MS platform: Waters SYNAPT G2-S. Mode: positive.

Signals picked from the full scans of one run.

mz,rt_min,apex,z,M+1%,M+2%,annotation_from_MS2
722.5127,0.52,9.8e2,-,-,-,
836.2332,0.77,2.3e3,-,-,-,
721.5038,1.18,1.6e5,1,47,11,
663.4512,1.18,1.1e5,1,41,-,Tris(2;4-di-tert-butylphenyl)phosphate; C42H63O4P [M+H]+
701.4065,1.18,2.1e4,-,-,-,
327.0774,1.18,1.9e4,-,-,-,
313.2724,1.18,9.5e3,-,-,-,
689.4758,1.18,1.8e3,-,-,-,
430.2420,1.24,1.0e5,1,22,-,
284.2941,1.24,3.1e4,-,-,-,
533.3461,1.24,6.9e3,-,-,-,
415.2803,1.24,6.5e3,-,-,-,
399.2478,1.24,5.0e3,-,-,-,
357.2395,1.24,2.6e3,-,-,-,
175.1476,1.24,2.2e3,-,-,-,
123.1171,1.24,2.2e3,-,-,-,
118.0655,1.24,2.1e3,-,-,-,
133.1015,1.24,2.0e3,-,-,-,
131.0860,1.24,1.9e3,-,-,-,
159.1171,1.24,1.9e3,-,-,-,
171.1170,1.24,1.6e3,-,-,-,
128.0623,1.24,1.6e3,-,-,-,
141.0701,1.24,1.1e3,-,-,-,
417.2601,1.32,1.5e5,-,-,-,
385.2727,1.32,9.4e4,1,25,-,
164.0404,1.32,8.3e4,-,-,-,
485.3860,1.32,5.3e4,-,-,-,
288.2892,1.32,1.9e4,-,-,-,
329.2081,1.32,1.5e4,-,-,-,
133.0863,1.32,1.4e4,-,-,-,
119.0860,1.32,1.4e4,-,-,-,
195.1224,1.32,1.4e4,-,-,-,
165.0471,1.32,1.4e4,-,-,-,
239.1488,1.32,1.3e4,-,-,-,
357.2603,1.32,1.3e4,-,-,-,
336.2819,1.32,9.4e3,-,-,-,
177.1122,1.32,8.2e3,-,-,-,
281.1101,1.32,8.1e3,-,-,-,
283.1744,1.32,8.0e3,-,-,-,
523.3031,1.32,6.9e3,-,-,-,
489.3169,1.32,6.5e3,-,-,-,
512.4127,1.32,6.2e3,-,-,-,
459.3054,1.32,5.4e3,-,-,-,
151.0965,1.32,4.9e3,-,-,-,
313.2339,1.32,4.5e3,-,-,-,
614.4814,1.32,4.4e3,-,-,-,
577.3696,1.32,4.2e3,-,-,-,
445.2899,1.32,4.1e3,-,-,-,
363.3094,1.32,3.9e3,-,-,-,
133.0643,1.32,2.0e3,-,-,-,
371.2253,1.32,1.7e3,-,-,-,
135.0808,1.32,1.2e3,-,-,-,
661.4898,1.38,6.3e4,-,-,-,
748.5377,1.38,2.9e4,-,-,-,
649.4288,1.38,1.2e3,-,-,-,
521.3073,1.46,2.4e4,-,-,-,
813.4938,1.46,1.9e4,-,-,-,
750.5382,1.46,3.0e3,-,-,-,
133.0765,1.52,9.7e4,-,-,-,
480.2776,1.52,3.7e3,-,-,-,
834.5952,1.59,4.6e5,-,-,-,PC 40:6; C48H84NO8P [M+H]+
844.5223,1.59,2.8e5,1,46,-,
843.5110,1.59,8.1e3,-,-,-,
782.5669,1.67,2.6e6,1,45,-,
780.5511,1.67,8.6e5,1,45,-,
820.5258,1.67,9.7e4,1,43,26,
812.6076,1.67,4.9e4,-,-,-,
818.5072,1.67,2.3e4,1,50,-,
802.5336,1.67,2.1e4,1,43,-,
818.5679,1.67,1.6e4,-,-,-,
840.6195,1.67,1.1e4,-,-,-,
806.5117,1.67,1.1e4,-,-,-,
536.1642,1.67,4.5e3,1,53,-,
760.5794,1.73,1.5e6,-,-,-,PC 34:1; C42H82NO8P [M+H]+
784.5802,1.73,1.2e6,1,39,-,
786.5961,1.73,5.1e5,1,37,12,
838.5563,1.73,2.0e5,1,46,27,
796.5263,1.73,1.6e5,1,38,30,
778.5352,1.73,7.9e4,1,46,-,
791.5540,1.73,5.6e4,-,-,-,
792.5512,1.73,4.7e4,-,-,-,
768.5500,1.73,4.5e4,1,43,-,
770.5655,1.73,3.5e4,-,-,-,
824.5600,1.73,3.5e4,-,-,-,
623.5013,1.73,2.8e4,1,47,-,
794.5081,1.73,2.4e4,-,-,-,
842.5860,1.73,2.1e4,1,43,-,
812.5392,1.73,1.9e4,-,-,-,
836.5390,1.73,1.6e4,1,46,-,
125.0002,1.73,1.2e4,-,-,-,
763.5070,1.73,1.2e4,-,-,-,
742.5324,1.73,9.2e3,-,-,-,
780.5091,1.73,7.4e3,-,-,-,
800.5305,1.73,4.8e3,-,-,-,
804.4977,1.73,4.5e3,-,-,-,
802.4772,1.73,4.5e3,-,-,-,
830.5035,1.73,2.7e3,-,-,-,
761.2266,1.73,2.4e3,-,-,-,
496.3388,1.82,3.6e6,-,-,-,LPC 16:0; C24H50NO7P [M+H]+
184.0736,1.82,3.5e5,1,5,-,
627.5322,1.82,1.8e5,1,42,-,
599.5017,1.82,8.6e4,1,39,-,
478.3281,1.82,8.4e4,-,-,-,
365.1566,1.82,7.5e4,-,-,-,
625.5164,1.82,6.6e4,1,43,-,
385.2728,1.82,4.8e4,1,24,-,
846.5437,1.82,4.5e4,-,-,-,
594.3738,1.82,4.5e4,-,-,-,
321.1303,1.82,3.2e4,-,-,-,
575.5014,1.82,2.8e4,1,39,-,
601.5151,1.82,2.7e4,-,-,-,
313.2732,1.82,2.2e4,-,-,-,
637.3895,1.82,1.9e4,-,-,-,
339.2885,1.82,1.7e4,-,-,-,
337.2733,1.82,1.5e4,-,-,-,
828.5029,1.82,1.4e4,-,-,-,
327.2009,1.82,1.2e4,-,-,-,
808.5054,1.82,1.1e4,-,-,-,
133.0862,1.82,9.9e3,-,-,-,
651.5323,1.82,9.4e3,-,-,-,
831.5154,1.82,8.8e3,-,-,-,
607.3772,1.82,8.7e3,-,-,-,
810.4917,1.82,7.4e3,-,-,-,
823.5556,1.82,6.9e3,-,-,-,
209.1536,1.82,4.4e3,-,-,-,
277.1044,1.88,1.0e4,-,-,-,
439.3405,1.88,6.7e3,-,-,-,
261.1307,1.88,5.8e3,-,-,-,
164.0404,1.96,1.6e3,-,-,-,
725.4469,1.96,1.2e3,-,-,-,
195.1218,1.96,1.1e3,-,-,-,
514.2820,1.96,1.0e3,-,-,-,
721.5036,2.02,3.2e3,-,-,-,
279.0932,2.02,1.9e3,-,-,-,
430.2422,2.02,1.3e3,-,-,-,
752.2319,2.02,9.4e2,-,-,-,
136.0396,2.08,4.2e3,-,-,-,
663.4504,2.08,1.6e3,-,-,-,
179.0351,2.08,1.3e3,-,-,-,
772.5404,2.16,1.8e3,1,39,-,
153.0660,2.16,1.7e3,-,-,-,
176.8757,2.16,1.4e3,-,-,-,
772.5548,2.22,1.3e3,1,55,-,
797.5120,2.22,1.2e3,-,-,-,
822.5664,2.22,1.1e3,-,-,-,
791.5331,2.22,9.7e2,-,-,-,
725.2257,2.30,2.0e3,-,-,-,
722.5063,2.30,1.6e3,-,-,-,
269.9650,2.30,1.0e3,-,-,-,
267.9668,2.36,1.3e3,-,-,-,
846.5572,2.36,1.0e3,-,-,-,
209.1723,2.44,2.1e3,-,-,-,
835.6081,2.44,1.1e3,-,-,-,
646.4046,2.44,9.3e2,-,-,-,
828.5128,2.50,1.7e3,-,-,-,
726.2276,2.50,1.4e3,1,70,-,
622.4053,2.50,1.2e3,1,41,-,
762.5045,2.50,1.0e3,-,-,-,
284.3306,2.55,2.7e3,-,-,-,
676.4154,2.55,1.4e3,1,41,-,
792.5701,2.55,1.1e3,-,-,-,
103.9561,2.55,1.0e3,-,-,-,
594.3739,2.64,1.8e3,1,27,-,
839.5651,2.64,1.2e3,-,-,-,
703.5724,2.64,1.0e3,-,-,-,
208.1696,2.69,1.1e4,-,-,-,
636.3846,2.69,1.7e3,-,-,-,
310.2007,2.69,1.3e3,-,-,-,
331.2086,2.69,9.4e2,-,-,-,
779.1485,2.77,4.1e3,1,74,68,
580.3595,2.77,3.3e3,1,35,-,
150.0552,2.77,1.4e3,-,-,-,
159.0079,2.77,1.2e3,-,-,-,
581.3609,2.77,1.1e3,-,-,-,
708.1270,2.77,1.0e3,1,61,-,
464.2785,2.83,1.3e3,-,-,-,
585.2867,2.83,1.2e3,-,-,-,
143.0307,2.83,1.1e3,-,-,-,
705.1297,2.91,3.5e3,1,67,54,
550.6263,2.91,2.0e3,-,-,-,
258.2788,2.91,1.8e3,-,-,-,
570.3572,2.91,9.6e2,-,-,-,
606.2940,2.97,1.9e3,1,26,-,
568.3380,3.03,1.4e4,1,31,11,C30H51NO7P+
544.3378,3.11,1.2e4,1,31,-,C28H50NO7P [M+H]+
546.3502,3.11,4.0e3,1,37,-,
782.1459,3.11,1.4e3,-,-,-,
502.2910,3.17,5.6e3,1,26,-,
169.1337,3.17,4.2e3,1,15,-,
546.3532,3.17,3.6e3,1,41,18,
385.2728,3.17,3.5e3,1,29,-,
560.3085,3.17,3.0e3,-,-,-,
230.2477,3.17,2.3e3,-,-,-,
582.2933,3.17,1.9e3,1,32,24,
240.2685,3.17,1.7e3,-,-,-,
663.4550,3.17,1.4e3,-,-,-,
506.3594,3.17,9.7e2,-,-,-,
564.2466,3.17,9.4e2,-,-,-,
524.3692,3.25,3.8e4,1,28,6,LPC 18:0; C26H54NO7P [M+H]+
520.3377,3.25,2.4e4,1,31,-,LPC 18:2; C26H50NO7P [M+H]+
522.3531,3.25,2.0e4,1,28,-,
184.0734,3.25,8.5e3,1,9,-,
526.2913,3.25,5.0e3,1,39,23,
562.3247,3.25,5.0e3,1,28,10,
558.2936,3.25,3.1e3,1,37,-,
542.3204,3.25,2.7e3,1,31,-,
191.0229,3.25,1.3e3,-,-,-,
362.2757,3.25,1.3e3,-,-,-,
799.2452,3.31,9.7e3,-,-,-,
478.3277,3.31,4.5e3,1,29,-,
751.2303,3.31,2.1e3,-,-,-,
510.3533,3.31,1.7e3,-,-,-,
540.2460,3.31,9.9e2,1,42,-,
496.3381,3.39,1.6e5,1,25,4,LPC 16:0; C24H50NO7P [M+H]+
534.2938,3.39,1.7e4,1,28,12,
518.3198,3.39,7.9e3,1,31,-,
480.2764,3.39,7.9e3,1,27,10,
104.1074,3.39,3.3e3,-,-,-,
209.1537,3.39,2.1e3,-,-,-,
570.2801,3.39,1.0e3,1,58,-,
337.2732,3.39,1.0e3,-,-,-,
514.2814,3.39,9.7e2,-,-,-,
494.3225,3.45,5.1e3,1,25,-,
570.3409,3.45,9.7e2,-,-,-,
727.2278,3.45,9.3e2,1,58,-,
482.3222,3.51,3.6e3,1,28,-,
273.1667,3.51,1.6e3,-,-,-,
627.5317,3.59,9.8e3,1,44,16,
625.5162,3.59,3.4e3,1,41,-,
181.1700,3.65,1.9e3,-,-,-,
623.5010,3.65,1.0e3,1,59,-,
464.3111,3.65,1.0e3,-,-,-,
360.3616,3.73,6.1e3,-,-,-,
599.5010,3.73,4.5e3,1,44,-,
480.3068,3.73,3.7e3,1,26,-,
601.5139,3.73,1.6e3,-,-,-,
486.5020,3.73,1.1e3,-,-,-,
603.5341,3.73,1.1e3,1,45,-,
268.1038,3.78,1.1e4,1,11,-,
136.0620,3.78,8.6e3,1,8,-,
454.2915,3.78,4.9e3,1,30,8,
313.2730,3.78,1.8e3,1,27,-,
782.5714,3.78,1.2e3,-,-,-,
800.2459,3.86,7.6e3,-,-,-,
801.2439,3.86,6.3e3,1,52,27,
436.2812,3.86,1.6e3,-,-,-,
114.0668,3.86,1.6e3,-,-,-,
836.2435,3.86,1.5e3,1,54,-,
326.3771,3.86,1.3e3,-,-,-,
334.3370,3.86,1.3e3,-,-,-,
212.2371,3.86,1.1e3,-,-,-,
575.5012,3.92,2.0e3,1,40,-,
725.2260,3.92,1.8e3,1,64,-,
302.1959,3.92,1.3e3,-,-,-,
305.0149,3.92,1.2e3,-,-,-,
320.9879,3.92,1.1e3,-,-,-,
343.0443,3.92,1.0e3,-,-,-,
538.2786,4.12,1.4e3,-,-,-,
762.2270,4.12,1.0e3,-,-,-,
462.2660,4.20,1.2e4,1,29,9,
498.2867,4.20,4.1e3,1,33,15,
554.2527,4.20,3.9e3,1,36,19,
337.2519,4.20,2.6e3,-,-,-,
592.2088,4.20,2.3e3,1,34,-,
576.2344,4.20,1.8e3,1,31,-,
319.2415,4.20,1.2e3,-,-,-,
429.2382,4.20,1.1e3,-,-,-,
332.3306,4.26,3.6e4,-,-,-,
516.2977,4.26,4.7e3,1,30,-,
533.3239,4.26,3.4e3,1,33,-,
361.3650,4.26,1.9e3,-,-,-,
514.5328,4.26,1.9e3,-,-,-,
458.4707,4.26,1.8e3,-,-,-,
171.1495,4.34,1.7e3,-,-,-,
188.1760,4.34,1.2e3,-,-,-,
707.1302,4.40,1.2e3,-,-,-,
758.5750,4.40,9.3e2,-,-,-,
137.0462,4.46,1.6e5,1,6,1,
110.0354,4.46,4.3e3,-,-,-,
119.0357,4.46,4.3e3,1,9,-,
212.9577,4.46,1.3e3,-,-,-,
311.0398,4.54,2.7e3,-,-,-,
159.0279,4.54,1.6e3,-,-,-,
175.0018,4.59,5.1e3,1,7,-,
138.0418,4.59,9.8e2,-,-,-,
118.0867,4.67,2.8e3,-,-,-,
180.0321,4.67,2.0e3,-,-,-,
240.1018,4.73,1.6e4,1,17,-,
160.0756,4.73,1.1e3,-,-,-,
758.2184,4.87,2.5e4,1,73,62,
832.2373,4.87,1.6e4,1,76,70,
446.0514,4.87,2.2e3,-,-,-,
688.1973,4.87,1.9e3,-,-,-,
338.0493,4.87,1.4e3,-,-,-,
763.2087,4.87,1.2e3,1,45,-,
499.0564,4.87,1.2e3,-,-,-,
429.0873,4.87,1.1e3,-,-,-,
837.2326,4.87,1.1e3,1,44,-,
684.2005,4.93,1.8e4,-,-,-,
444.0556,4.93,1.8e3,-,-,-,
149.0236,5.07,1.2e3,-,-,-,
663.4515,5.15,1.5e3,1,34,-,
308.1849,5.20,1.6e3,-,-,-,
780.1490,5.20,1.5e3,-,-,-,
112.8962,5.28,1.8e3,-,-,-,
234.9619,5.28,9.8e2,-,-,-,
197.0067,5.28,9.4e2,-,-,-,
779.1486,5.34,1.5e3,-,-,-,
149.0239,5.34,1.3e3,-,-,-,
277.1044,5.34,1.2e3,-,-,-,
751.2292,5.40,1.6e3,-,-,-,
226.1800,5.54,2.6e3,-,-,-,
699.3699,5.54,1.7e3,-,-,-,
612.1811,5.54,1.6e3,-,-,-,
725.2223,5.54,1.1e3,-,-,-,
439.3415,5.62,3.1e3,1,31,-,
321.1301,5.62,1.2e3,-,-,-,
246.1697,5.68,1.6e3,-,-,-,
365.1568,5.75,1.3e3,-,-,-,
705.1304,5.75,1.2e3,-,-,-,
725.2296,5.75,9.3e2,-,-,-,
355.2625,5.81,3.4e3,1,29,-,
721.5035,5.81,3.0e3,1,43,-,
373.2731,5.81,1.4e3,1,29,-,
781.1459,5.81,1.0e3,-,-,-,
801.2442,5.87,5.2e3,1,55,-,
663.4464,5.95,1.1e3,-,-,-,
160.9015,5.95,9.3e2,-,-,-,
570.2808,6.01,4.2e3,1,39,-,
385.2721,6.01,2.5e3,1,27,-,
643.2836,6.01,2.2e3,1,39,-,
290.1591,6.01,1.6e3,-,-,-,
179.0354,6.01,1.5e3,-,-,-,
269.2255,6.01,1.5e3,-,-,-,
697.2132,6.01,1.4e3,-,-,-,
233.0784,6.01,1.4e3,-,-,-,
176.8757,6.01,1.3e3,-,-,-,
361.2729,6.09,1.2e4,1,24,-,
659.2570,6.09,4.2e3,1,26,19,
621.3010,6.09,2.8e3,1,25,-,
546.2804,6.09,2.2e3,1,25,25,
363.2887,6.09,1.7e3,-,-,-,
681.2378,6.09,1.2e3,-,-,-,
409.1820,6.09,1.1e3,-,-,-,
118.0867,6.15,4.4e3,-,-,-,
603.2909,6.15,4.2e3,1,33,10,
337.2732,6.15,1.9e3,1,24,-,
309.2167,6.15,1.4e3,-,-,-,
803.2374,6.15,1.1e3,-,-,-,
583.3220,6.23,2.3e4,1,31,5,
341.3041,6.23,1.2e4,1,27,-,
119.0356,6.23,6.3e3,-,-,-,
110.0354,6.23,5.9e3,-,-,-,
565.3105,6.23,5.5e3,1,29,-,
639.2875,6.23,5.2e3,1,29,-,
344.9993,6.23,4.1e3,1,16,17,
623.3139,6.23,4.0e3,1,35,-,
240.2318,6.23,2.6e3,-,-,-,
559.1492,6.23,2.6e3,-,-,-,
526.3122,6.23,2.2e3,-,-,-,
327.1405,6.23,1.3e3,-,-,-,
677.2422,6.23,1.2e3,-,-,-,
661.2725,6.23,1.1e3,-,-,-,
120.0196,6.23,1.1e3,-,-,-,
508.3011,6.23,1.0e3,-,-,-,
268.2633,6.23,1.0e3,-,-,-,
313.0516,6.23,1.0e3,-,-,-,
635.0595,6.23,9.7e2,-,-,-,
137.0461,6.28,2.6e5,1,5,-,
307.0433,6.28,5.5e4,1,11,9,
291.0695,6.28,1.4e4,1,12,-,
159.0278,6.28,5.6e3,-,-,-,
329.0251,6.28,3.3e3,-,-,-,
269.0874,6.28,3.2e3,-,-,-,
175.0016,6.28,3.1e3,-,-,-,
581.3073,6.28,2.8e3,1,22,-,
575.1229,6.28,2.1e3,-,-,-,
339.2890,6.28,1.5e3,-,-,-,
601.3341,6.28,1.4e3,-,-,-,
235.0133,6.28,1.2e3,-,-,-,
596.3542,6.28,1.2e3,-,-,-,
232.1541,6.34,9.2e3,1,16,-,
305.1598,6.34,4.3e3,-,-,-,
555.2910,6.34,3.7e3,1,19,-,
171.1491,6.34,3.5e3,-,-,-,
188.1758,6.34,3.5e3,1,12,-,
313.2732,6.34,2.7e3,1,27,-,
134.1179,6.34,2.5e3,-,-,-,
100.0762,6.34,1.4e3,-,-,-,
537.2819,6.34,1.4e3,-,-,-,
138.0420,6.34,1.3e3,-,-,-,
173.0805,6.34,1.0e3,-,-,-,
477.3569,6.34,9.9e2,-,-,-,
610.3682,6.34,9.4e2,-,-,-,
577.2794,6.42,2.3e3,1,31,28,
178.1433,6.42,1.2e3,-,-,-,
120.0811,6.48,2.9e4,1,10,-,
103.0547,6.48,4.4e3,-,-,-,
118.0656,6.48,2.5e3,1,15,-,
166.0861,6.48,2.0e3,-,-,-,
